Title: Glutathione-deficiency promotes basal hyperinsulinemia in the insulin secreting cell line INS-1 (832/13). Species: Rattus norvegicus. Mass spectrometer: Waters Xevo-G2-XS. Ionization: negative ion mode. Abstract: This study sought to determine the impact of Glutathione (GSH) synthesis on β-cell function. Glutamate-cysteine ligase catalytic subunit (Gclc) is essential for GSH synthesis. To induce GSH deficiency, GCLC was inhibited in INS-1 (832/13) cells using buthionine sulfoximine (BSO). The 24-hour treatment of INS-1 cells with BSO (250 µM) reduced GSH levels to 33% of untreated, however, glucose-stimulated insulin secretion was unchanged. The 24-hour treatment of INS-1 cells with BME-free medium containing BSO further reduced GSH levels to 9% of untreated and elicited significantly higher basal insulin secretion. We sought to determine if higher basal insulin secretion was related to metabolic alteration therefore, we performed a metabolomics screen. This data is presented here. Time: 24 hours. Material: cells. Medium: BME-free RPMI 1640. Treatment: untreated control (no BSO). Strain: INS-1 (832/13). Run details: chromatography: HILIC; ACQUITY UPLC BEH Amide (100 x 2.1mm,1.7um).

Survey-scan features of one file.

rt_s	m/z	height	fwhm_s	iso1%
325	287.122	5.6e3	6	-
325	172.956	2.8e4	5	-
325	154.946	1.9e4	4	-
325	215.039	1.6e4	3	7
325	150.041	1.2e4	12	-
325	442.166	1.1e4	2	21
325	130.060	1.1e4	3	-
325	390.141	1.0e4	3	18
325	116.070	7.8e3	5	-
325	135.029	5.4e3	5	-
325	515.319	4.9e3	3	27
326	283.111	2.5e4	2	-
326	128.034	5.5e3	6	-
326	135.027	5.0e3	3	-
326	406.179	5.0e3	3	-
326	281.106	5.0e3	5	-
327	187.107	4.6e3	4	-
327	201.024	7.8e3	13	23
328	248.970	7.7e3	4	-
329	282.058	6.9e3	4	-
329	364.059	6.6e3	4	-
329	222.034	4.8e3	5	-
330	378.130	2.2e4	3	17
330	186.037	1.4e4	4	-
330	382.052	1.1e4	2	11
330	423.096	9.1e3	3	17
330	482.131	7.8e3	3	-
330	263.103	6.8e3	3	-
330	140.031	6.5e3	5	-
330	564.136	6.2e3	3	20
330	505.098	5.7e3	3	21
330	323.015	5.1e3	3	-
330	419.163	4.9e3	3	-
330	430.156	3.4e4	8	23
330	203.027	2.6e4	4	6
330	400.129	1.7e4	2	18
330	341.093	1.4e4	3	-
330	74.023	1.3e4	4	-
330	454.185	1.2e4	3	23
330	481.182	8.9e3	3	-
331	187.097	1.2e4	3	-
331	462.090	5.4e3	3	20
332	386.083	1.6e4	2	-
332	491.235	5.8e3	3	28
332	245.326	2.8e4	2	-
332	152.994	2.0e4	2	-
332	171.005	8.2e3	2	-
332	327.045	7.5e3	2	-
332	513.073	7.3e3	2	-
332	330.019	6.4e3	2	-
332	78.957	9.0e3	2	-
333	554.091	2.0e4	2	14
333	253.084	7.3e3	4	-
333	464.058	6.7e3	3	13
333	201.024	6.8e3	20	-
333	218.009	1.8e4	4	8
333	427.099	1.1e4	5	17
333	415.045	9.4e3	4	15
333	268.048	8.7e3	5	-
333	343.025	7.1e3	4	33
333	226.039	5.7e3	4	-
334	286.369	4.4e4	2	-
334	595.107	2.8e4	3	16
334	166.017	1.9e4	5	5
334	546.141	8.4e3	4	18
334	292.104	6.0e3	3	-
335	327.085	1.3e4	3	-
335	371.039	1.1e4	5	-
335	374.093	8.3e3	4	-
335	549.196	6.2e3	3	23
335	345.078	5.0e4	3	12
335	79.956	8.0e3	4	-
335	284.046	5.5e3	6	-
336	360.137	1.6e4	4	18
337	413.088	7.5e3	3	-
337	401.202	5.1e3	3	21
338	195.303	3.1e4	3	-
338	327.094	1.6e4	3	15
338	336.090	1.6e4	3	14
338	129.018	4.9e3	4	-
338	177.040	3.4e4	4	9
338	156.026	1.5e4	5	-
338	215.064	1.4e4	3	-
338	74.023	8.8e3	4	-
339	162.029	1.9e4	6	-
339	165.040	1.6e4	4	-
339	238.091	1.5e4	3	-
339	203.027	1.5e4	6	13
339	171.038	1.4e4	3	-
339	232.925	1.0e4	8	16
339	443.188	5.0e3	3	-
339	172.957	2.5e4	7	-
339	518.101	2.3e4	3	21
340	154.946	1.4e4	8	-
340	130.086	6.2e3	34	-
340	198.088	5.8e3	3	-
340	301.077	5.8e3	3	-
341	302.060	1.5e4	3	10
341	419.182	2.6e4	3	16
341	418.185	5.1e3	3	-
342	387.107	2.3e4	3	17
342	196.993	6.9e3	4	-
342	398.122	5.5e3	8	-
342	399.110	4.7e3	3	-
342	242.079	5.1e4	3	-
343	343.080	5.1e4	2	11
343	431.123	2.5e4	3	19
343	447.208	1.1e4	3	25
343	453.105	5.4e3	3	-
343	306.077	5.1e3	3	-
344	371.037	2.4e4	4	10
344	460.165	7.1e3	4	-
344	546.138	1.5e4	4	21
344	427.099	1.2e4	4	20
344	433.054	8.5e3	4	13
344	291.118	7.6e3	3	-
344	504.100	4.7e3	4	-
344	390.130	4.6e3	3	28
344	80.964	5.1e3	3	-
344	392.166	5.0e3	4	-
344	344.017	5.0e3	3	-
344	252.055	5.0e3	2	-
345	286.369	6.2e4	2	7
345	368.062	5.7e4	3	11
345	308.041	3.4e4	3	10
345	904.161	2.1e4	2	27
345	166.250	1.8e4	2	-
345	573.126	1.7e4	2	19
345	136.006	1.2e4	3	7
345	354.047	1.1e4	3	-
345	595.356	1.1e4	2	-
345	187.999	8.4e3	4	9
345	617.090	5.8e3	3	21
345	611.084	5.1e3	3	-
345	475.065	3.3e4	2	14
345	79.956	1.4e4	3	-
345	355.026	7.4e3	3	-
345	196.027	6.7e3	4	-
345	218.009	5.7e3	4	-
346	341.108	3.6e4	4	16
346	377.085	1.4e4	4	-
346	579.207	9.7e3	4	30
346	401.129	5.5e3	4	21
346	466.122	5.3e3	4	-
346	379.082	4.7e3	5	-
346	404.104	1.6e4	4	14
346	502.113	1.2e4	3	18
347	535.179	1.7e4	2	23
347	521.099	1.6e4	3	-
347	506.153	7.2e3	3	34
347	269.219	5.3e3	3	-
347	270.221	9.3e3	3	-
347	253.087	1.9e4	3	-
347	102.055	1.1e4	3	-
347	94.979	8.9e3	26	8
347	209.058	8.0e3	3	-
347	278.042	7.1e3	3	-
347	551.275	6.3e3	3	36
348	290.088	3.6e4	8	12
348	172.957	2.1e4	3	9
348	154.946	1.2e4	3	-
348	164.037	7.3e3	3	-
348	165.018	6.2e3	2	-
348	355.118	8.3e3	3	-
348	322.068	6.8e3	3	14
348	196.993	6.7e3	3	16
348	487.176	2.0e4	1	16
348	361.115	1.7e4	2	14
348	454.110	1.4e4	2	-
348	332.091	1.3e4	2	-
348	528.200	1.1e4	3	31
348	363.103	5.5e3	5	-
349	230.037	6.4e4	10	6
349	167.042	1.5e4	8	-
349	405.141	3.6e4	9	17
350	162.029	7.8e3	15	-
350	395.114	1.0e4	5	21
350	292.059	9.7e3	4	10
350	359.122	7.3e3	3	20
350	508.195	4.9e3	10	32
350	313.436	5.4e4	7	-
350	649.213	1.4e4	4	25
350	817.267	1.4e4	4	28
350	221.092	8.4e3	3	-
350	270.221	7.2e3	2	-
350	985.321	6.9e3	4	42
350	296.086	5.7e3	8	-
350	459.168	5.0e3	4	-
350	1153.373	4.7e3	4	-
351	145.285	6.6e4	2	-
351	481.163	5.6e4	4	18
351	314.288	2.7e4	5	-
351	145.859	2.6e4	3	-
351	329.087	1.2e4	5	-
351	101.071	9.4e3	4	-
351	118.040	7.4e3	6	-
351	125.034	5.6e3	4	-
351	84.044	4.9e3	3	-
351	288.091	3.3e4	3	11
352	1199.063	1.2e4	3	133
353	217.064	2.1e4	3	-
353	270.167	1.2e4	2	-
353	269.162	7.0e3	2	-
353	291.101	5.8e3	4	-
353	272.086	6.4e4	5	-
353	104.034	5.5e4	3	3
353	231.060	1.2e4	2	-
353	871.940	5.4e3	3	90
354	186.039	5.4e3	7	-
354	907.456	5.2e3	4	95
355	131.045	1.3e4	3	-
355	450.115	1.1e4	8	-
355	113.034	7.2e3	3	-
355	446.179	5.2e3	9	29
355	303.111	2.1e4	3	10
356	322.113	6.4e4	3	11
356	160.081	5.1e3	5	-
357	286.103	1.7e4	2	-
357	255.061	7.6e3	3	-
357	172.957	5.4e3	6	-
357	255.232	5.4e3	3	22
357	448.155	6.0e4	3	31
357	422.177	4.9e3	3	-
358	367.122	7.3e3	5	21
358	457.155	5.2e3	4	-
358	407.141	5.0e3	3	-
358	101.023	1.9e4	3	5
358	331.113	8.7e3	5	-
358	348.108	7.9e3	2	-
358	300.069	7.0e3	2	16
358	318.099	5.6e3	3	-
358	378.150	5.5e3	3	-
358	399.140	4.7e3	2	-
358	390.117	4.7e3	3	-
358	403.132	2.5e4	3	18
358	238.091	6.2e3	3	-
359	365.080	1.2e4	3	-
359	275.049	9.5e3	3	-
359	583.197	9.4e3	3	23
359	493.164	5.0e3	3	-
359	335.115	4.8e3	4	-
359	118.049	5.3e4	6	5
359	469.154	1.8e4	2	20
359	379.121	1.6e4	3	18
359	228.063	1.6e4	3	8
359	107.048	1.1e4	3	8
359	232.082	1.1e4	5	13
359	262.091	8.2e3	7	-
359	188.043	7.8e3	3	-
359	251.039	7.5e3	2	-
359	166.061	1.4e4	3	-
359	248.066	1.1e4	3	-
359	355.113	1.0e4	2	-
359	418.102	7.6e3	3	21
360	334.113	2.7e4	4	-
360	282.065	2.6e4	8	10
360	547.784	8.1e3	4	17
360	377.059	4.9e3	4	-
360	433.193	1.6e4	3	19
360	322.112	2.9e4	2	-
360	161.044	1.0e4	3	-
360	167.064	5.9e3	3	-
361	299.098	2.2e4	3	13
361	539.166	1.3e4	3	25
361	286.103	1.3e4	3	-
361	273.086	8.9e3	4	-
361	937.373	8.9e3	3	35
361	383.114	3.1e4	3	-
361	231.060	3.0e4	3	-
361	245.076	1.1e4	2	-
361	494.191	8.3e3	5	22
361	253.009	6.7e3	5	-
361	375.152	6.4e3	3	-
361	1194.477	6.0e3	3	52
361	384.112	5.8e3	3	-
361	258.069	5.6e3	5	-
361	411.164	5.2e3	3	20
361	447.175	4.9e3	3	-
362	197.021	6.0e4	3	5
362	442.125	5.4e4	2	11
362	152.994	4.5e4	3	-
362	226.048	3.9e4	3	-
362	316.440	3.5e4	2	-
362	830.323	2.4e4	2	27
362	168.042	1.7e4	3	5
362	185.021	1.5e4	3	-
362	243.237	1.4e4	2	-
362	707.192	1.4e4	3	25
362	956.332	1.3e4	2	30
362	499.180	1.0e4	2	21
362	816.307	9.0e3	2	29
362	964.298	8.8e3	3	31
362	410.098	8.2e3	3	-
362	1087.429	6.2e3	2	37
362	942.319	6.0e3	2	37
362	450.090	5.8e3	2	-
362	443.124	5.7e3	3	-
362	388.146	5.7e3	3	-
362	319.091	5.3e3	5	-
362	398.118	1.1e4	3	-
362	454.123	5.2e3	3	-
362	417.164	6.1e3	4	23
362	403.048	5.2e3	1	-
363	537.205	1.7e4	4	22
363	280.406	8.2e3	2	-
363	218.067	6.7e3	4	-
363	236.076	3.3e4	4	-
363	116.034	8.3e3	4	-
363	227.112	5.4e3	4	-
363	407.125	3.2e4	4	17
363	287.087	1.8e4	3	-
364	343.111	3.8e4	3	16
364	407.130	3.5e4	4	16
364	328.114	3.0e4	3	14
364	373.121	1.5e4	4	-
364	463.154	1.3e4	4	15
364	301.101	7.8e3	3	-
364	362.107	6.6e3	4	-
364	337.113	5.2e3	4	-
364	448.155	3.3e4	5	-
364	493.163	5.6e3	6	-
365	583.195	9.4e3	4	24
365	457.154	7.2e3	5	23
365	446.191	4.9e3	13	-
366	399.142	2.0e4	3	17
366	396.115	2.3e4	2	19
366	418.186	1.8e4	3	-
366	214.071	1.5e4	53	-
366	408.160	1.2e4	3	17
366	374.086	1.0e4	8	-
366	305.099	1.3e4	12	16
366	365.081	9.4e3	6	-
367	608.790	9.8e3	3	67
367	196.993	8.0e3	5	-
367	238.091	5.8e3	5	-
367	255.232	5.7e3	9	-
368	172.957	1.9e4	5	10
368	230.037	5.9e3	6	-
368	232.925	4.7e3	4	-
368	307.114	6.4e3	6	-
368	286.058	5.3e3	4	-
369	182.022	2.3e4	5	7
369	154.946	1.2e4	5	-
369	255.146	9.2e3	1	-
369	108.011	5.1e3	3	-
369	254.143	5.0e3	2	-
369	333.060	6.9e3	5	-
369	479.120	6.7e3	3	-
369	626.173	5.4e3	3	28
369	239.078	4.8e4	3	9
369	161.045	1.7e4	3	-
369	367.106	1.5e4	2	-
369	506.135	1.1e4	3	-
369	479.114	7.7e3	3	-
369	225.061	7.1e3	3	-
369	221.013	5.4e3	3	-
370	378.153	5.8e4	3	15
370	391.100	7.9e3	2	-
370	658.199	6.9e4	2	19
370	597.191	1.3e4	2	-
370	382.100	1.3e4	2	-
370	427.110	1.3e4	1	-
370	555.181	6.1e3	5	-
371	299.025	3.1e4	2	5
371	517.141	1.8e4	2	15
371	556.165	1.0e4	2	-
371	615.189	5.3e3	2	31
371	418.102	2.7e4	3	13
371	451.300	1.6e4	3	-
371	1180.975	5.5e3	4	134
371	655.140	4.6e3	3	26
372	1162.204	4.5e4	2	25
372	903.170	3.3e4	2	29
372	152.994	3.2e4	3	-
372	376.101	3.0e4	6	11
372	140.011	2.4e4	3	-
372	296.051	2.2e4	3	10
372	508.142	1.5e4	2	-
372	1140.209	7.0e3	2	46
372	467.058	5.6e3	4	-
372	941.139	5.6e3	3	27
372	214.315	6.9e4	3	-
372	78.957	4.1e4	3	-
372	495.158	1.6e4	2	-
372	442.168	8.0e3	3	22
372	219.066	5.2e3	4	-
372	557.172	4.8e3	3	32
373	621.221	6.4e3	5	32
373	719.259	5.3e3	5	42
373	648.220	5.0e3	5	39
373	909.379	3.3e4	3	41
373	474.128	1.5e4	5	19
373	484.142	1.1e4	3	-
373	406.151	4.9e3	3	29
374	299.025	3.0e4	3	6
374	507.102	2.2e4	2	14
374	427.107	1.1e4	3	15
374	931.363	9.6e3	3	48
374	511.214	3.0e4	2	19
374	454.184	1.7e4	3	42
